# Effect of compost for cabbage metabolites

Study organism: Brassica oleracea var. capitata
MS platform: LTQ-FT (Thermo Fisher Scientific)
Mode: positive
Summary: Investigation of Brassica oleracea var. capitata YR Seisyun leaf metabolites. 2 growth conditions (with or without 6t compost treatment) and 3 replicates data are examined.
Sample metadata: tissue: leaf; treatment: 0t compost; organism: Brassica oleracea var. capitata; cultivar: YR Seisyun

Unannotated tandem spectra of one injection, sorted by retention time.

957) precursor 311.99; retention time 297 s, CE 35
peak_mz	int
177.12	6
178.97	3
182.07	3
203.94	20
206.00	11
208.12	2
209.06	4
210.10	5
211.02	5
218.22	3
227.07	3
242.11	2
246.04	68
247.11	17
248.09	31
249.12	5
269.17	6
270.04	54
283.14	16
284.00	100

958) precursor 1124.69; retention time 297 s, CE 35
peak_mz	int
863.45	2
864.69	2
994.63	6
995.62	6
1037.67	2
1038.69	4
1065.64	80
1066.61	100
1095.58	3
1096.67	4
1105.68	18
1106.66	29

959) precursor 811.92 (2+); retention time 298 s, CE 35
peak_mz	int
308.26	3
665.82	3
666.55	13
679.94	13
680.54	50
681.45	5
723.06	17
728.19	6
736.81	100
737.50	42
788.36	18
789.12	9
793.69	12
794.57	2
802.25	7
994.50	3
995.50	3
1065.52	4
1066.53	8
1067.46	3
1164.56	8
1165.54	19
1166.53	7
1221.56	3
1222.61	8
1223.60	3

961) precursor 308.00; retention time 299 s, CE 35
peak_mz	int
175.03	8
180.15	4
202.04	28
208.15	8
209.16	9
216.12	3
244.08	85
245.09	13
265.93	50
279.97	100

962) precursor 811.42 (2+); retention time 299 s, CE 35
peak_mz	int
308.25	2
456.21	2
666.13	12
666.94	2
680.12	45
680.90	7
722.42	7
723.09	7
727.97	3
736.60	100
737.48	12
788.15	18
788.93	4
793.57	8
801.73	5
994.47	3
995.44	2
1065.47	7
1066.46	4
1164.57	16
1165.64	9
1166.62	3
1221.61	5
1222.58	4

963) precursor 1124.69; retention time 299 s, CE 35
peak_mz	int
863.50	2
994.62	8
995.66	7
1037.68	3
1038.73	4
1065.71	88
1066.62	100
1095.59	3
1096.73	4
1105.66	20
1106.61	26

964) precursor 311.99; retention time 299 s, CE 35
peak_mz	int
177.13	6
179.12	3
204.08	17
206.13	9
209.17	3
210.07	5
211.16	6
226.98	3
245.22	7
246.08	47
247.08	14
248.08	31
249.14	3
269.90	57
283.16	11
284.03	100

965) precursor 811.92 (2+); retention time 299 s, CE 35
peak_mz	int
308.19	2
456.23	3
666.24	12
666.89	4
667.51	2
680.28	46
681.03	23
722.84	12
723.58	5
728.19	6
736.81	100
737.52	44
788.38	17
789.02	11
793.75	11
794.63	6
802.20	10
994.52	2
995.57	4
1065.62	4
1066.51	8
1067.50	3
1164.51	7
1165.63	19
1166.56	6
1221.49	3
1222.53	9
1223.62	3

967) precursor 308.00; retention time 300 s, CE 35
peak_mz	int
174.99	8
180.15	3
202.07	27
208.09	7
209.18	9
238.05	2
244.04	90
245.09	13
265.92	56
279.98	100

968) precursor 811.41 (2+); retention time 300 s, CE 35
peak_mz	int
308.19	2
456.35	2
665.87	6
666.50	11
679.52	3
680.21	58
681.07	13
722.71	13
723.53	4
727.64	5
728.54	4
736.31	45
737.03	100
737.90	2
788.27	20
789.03	6
793.26	9
794.14	6
801.79	5
994.41	3
995.53	3
1065.41	7
1066.50	6
1164.53	14
1165.55	15
1166.59	4
1221.63	6
1222.56	7

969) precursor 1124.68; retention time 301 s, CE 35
peak_mz	int
863.55	3
898.79	2
994.58	7
995.60	7
1037.69	3
1038.67	4
1065.67	90
1066.65	100
1095.74	3
1096.76	3
1105.65	18
1106.64	27

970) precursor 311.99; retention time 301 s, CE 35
peak_mz	int
177.08	4
182.09	3
204.04	18
205.96	9
208.05	4
209.15	2
210.03	6
211.19	6
227.09	2
242.05	2
245.99	57
247.06	16
248.08	29
249.17	5
269.86	51
282.92	11
284.07	100

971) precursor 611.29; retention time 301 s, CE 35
peak_mz	int
195.14	12
196.16	5
224.18	2
236.16	5
237.24	4
365.29	5
366.27	12
367.34	4
368.27	5
369.27	9
397.25	39
398.28	92
399.30	14
435.22	2
436.15	6
437.16	13
438.23	2
448.25	42
449.26	100
450.25	17
578.23	29
579.25	7
592.29	3
593.30	4

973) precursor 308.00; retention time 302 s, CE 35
peak_mz	int
174.96	10
180.16	2
202.04	31
208.10	10
209.17	9
216.03	3
223.02	2
237.96	2
244.03	92
245.01	17
265.93	60
280.02	100

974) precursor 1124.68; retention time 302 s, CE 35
peak_mz	int
864.55	2
994.57	6
995.60	6
1037.66	2
1038.65	4
1065.63	71
1066.60	100
1067.53	2
1095.59	2
1096.63	4
1105.64	16
1106.62	25

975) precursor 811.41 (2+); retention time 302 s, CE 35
peak_mz	int
308.30	3
666.32	16
671.34	2
679.88	21
680.53	40
681.49	2
722.64	12
723.59	3
727.65	4
728.50	6
736.37	41
737.04	100
738.02	3
788.15	22
788.96	8
793.17	6
793.90	6
801.72	5
994.45	3
995.57	3
1065.53	6
1066.50	6
1164.53	16
1165.53	14
1166.64	4
1221.60	7
1222.59	7
1223.51	2

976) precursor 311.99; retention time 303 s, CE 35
peak_mz	int
177.07	6
179.03	3
204.00	18
206.00	9
208.12	2
209.14	4
210.15	5
211.18	5
226.99	2
242.11	3
245.10	5
246.05	54
247.05	14
248.07	29
249.19	3
269.90	55
283.08	13
284.01	100

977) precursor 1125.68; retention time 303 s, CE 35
peak_mz	int
864.54	2
995.63	7
996.62	6
1038.68	3
1039.77	3
1066.58	100
1067.62	86
1096.69	4
1097.74	4
1106.63	23
1107.67	22

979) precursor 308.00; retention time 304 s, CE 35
peak_mz	int
175.07	9
180.15	3
201.96	30
208.04	9
209.08	8
222.89	3
238.04	3
244.07	91
245.14	14
266.00	59
279.97	100

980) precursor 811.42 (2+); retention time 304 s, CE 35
peak_mz	int
308.30	3
657.84	2
666.18	9
666.92	4
672.10	2
679.80	8
680.42	32
681.53	2
722.97	13
727.67	3
736.97	100
788.31	16
789.12	4
793.31	3
794.02	8
802.63	2
995.45	3
1065.80	4
1066.55	3
1067.45	3
1164.51	7
1165.54	12
1166.57	5
1221.73	4
1222.56	5
1223.61	2

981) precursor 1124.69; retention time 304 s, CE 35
peak_mz	int
863.52	2
994.59	8
995.62	7
1037.69	3
1038.67	4
1065.67	99
1066.64	100
1095.61	4
1096.71	4
1105.63	22
1106.63	25

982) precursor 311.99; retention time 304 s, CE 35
peak_mz	int
177.04	7
179.08	3
203.26	2
204.02	17
204.96	2
205.97	9
208.17	3
209.13	4
210.14	7
211.21	7
227.01	2
242.13	3
245.16	3
246.04	60
247.07	16
248.02	31
249.11	4
269.27	7
270.03	45
282.15	2
283.18	18
284.01	100

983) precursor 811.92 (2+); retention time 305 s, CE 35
peak_mz	int
308.19	2
666.27	9
667.00	4
680.27	33
681.03	17
722.91	10
723.72	3
728.13	4
737.01	100
738.01	8
788.53	17
789.39	2
793.90	5
794.65	2
802.21	5
995.46	3
1065.56	3
1066.56	6
1067.57	2
1164.65	7
1165.57	13
1166.55	6
1221.58	2
1222.54	6
1223.60	2

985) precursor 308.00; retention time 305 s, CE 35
peak_mz	int
175.12	8
180.11	4
201.97	27
208.18	7
209.19	8
238.07	3
244.08	87
245.12	14
266.03	52
279.98	100

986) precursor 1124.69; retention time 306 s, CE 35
peak_mz	int
863.50	3
864.61	2
994.56	7
995.57	7
1037.63	4
1038.67	5
1065.63	90
1066.61	100
1095.62	3
1096.74	4
1105.66	22
1106.63	24

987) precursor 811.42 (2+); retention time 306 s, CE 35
peak_mz	int
439.28	2
456.23	3
665.88	7
666.50	8
671.69	2
679.76	22
680.52	32
722.67	12
723.54	5
727.67	4
736.64	100
737.44	23
788.17	15
789.04	4
793.15	7
794.07	7
801.73	7
994.39	4
995.49	3
1065.48	9
1066.55	5
1164.55	13
1165.57	14
1166.50	5
1221.67	6
1222.57	6
1223.45	2

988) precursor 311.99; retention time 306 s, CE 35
peak_mz	int
177.00	5
179.10	3
182.10	2
203.99	16
206.08	9
208.12	3
209.15	4
210.13	4
211.10	4
242.01	4
245.41	4
246.05	57
247.08	13
248.06	28
249.19	4
269.88	55
283.02	6
284.00	100

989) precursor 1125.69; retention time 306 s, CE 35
peak_mz	int
995.67	7
996.64	3
1038.61	3
1039.64	2
1066.65	100
1067.63	63
1096.63	4
1097.72	3
1106.64	23
1107.69	18

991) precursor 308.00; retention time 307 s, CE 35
peak_mz	int
174.98	8
180.22	4
202.08	31
208.21	6
209.17	8
216.08	2
237.81	2
244.04	100
245.06	11
265.92	55
280.00	97

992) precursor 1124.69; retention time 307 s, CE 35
peak_mz	int
864.63	2
994.65	5
995.61	8
1037.66	2
1038.65	4
1065.69	67
1066.66	100
1095.68	3
1096.65	4
1105.68	15
1106.70	27
